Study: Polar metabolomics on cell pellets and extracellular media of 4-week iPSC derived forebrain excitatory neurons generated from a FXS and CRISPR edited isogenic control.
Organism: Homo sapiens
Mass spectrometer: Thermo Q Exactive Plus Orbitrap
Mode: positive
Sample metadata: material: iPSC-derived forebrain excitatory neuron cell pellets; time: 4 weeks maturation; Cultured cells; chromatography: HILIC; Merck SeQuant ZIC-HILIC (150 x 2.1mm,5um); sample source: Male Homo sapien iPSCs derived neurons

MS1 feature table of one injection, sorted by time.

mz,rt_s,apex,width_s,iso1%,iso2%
180.138,891,4.5e4,9,-,-
194.154,891,4.4e4,153,-,-
115.076,891,3.5e4,52,-,-
122.007,893,2.2e5,231,-,-
151.035,893,6.2e4,233,-,-
99.067,893,4.9e4,89,-,-
200.201,893,4.3e4,42,-,-
209.165,893,4.0e4,13,-,-
143.118,893,3.4e4,15,-,-
178.098,893,3.1e4,17,-,-
74.061,894,7.5e5,128,-,-
117.091,894,5.2e4,47,-,-
193.123,894,4.2e4,17,-,-
221.023,894,4.1e4,99,-,-
238.180,894,3.7e4,44,-,-
173.092,894,3.5e4,28,-,-
123.117,894,3.4e4,26,-,-
274.994,896,4.4e4,73,-,-
126.103,896,3.8e4,44,-,-
280.984,897,6.8e4,196,-,-
212.165,897,4.7e4,86,-,-
273.960,897,4.7e4,25,-,-
251.201,897,3.1e4,17,-,-
375.937,899,7.9e4,119,-,-
185.165,899,4.7e4,89,-,-
103.132,899,4.0e4,22,-,-
203.184,899,4.0e4,15,-,-
192.175,899,3.8e4,23,-,-
227.201,899,3.4e4,28,-,-
75.064,899,3.0e4,31,-,-
117.139,900,4.8e4,95,-,-
191.180,900,4.7e4,67,-,-
209.190,900,4.6e4,42,-,-
137.107,900,4.0e4,42,-,-
173.117,900,3.3e4,15,-,-
398.265,900,3.1e4,22,-,-
168.069,902,1.9e5,7,-,-
112.062,902,4.3e4,47,-,-
168.066,902,3.5e4,36,-,-
108.056,902,3.4e4,52,-,-
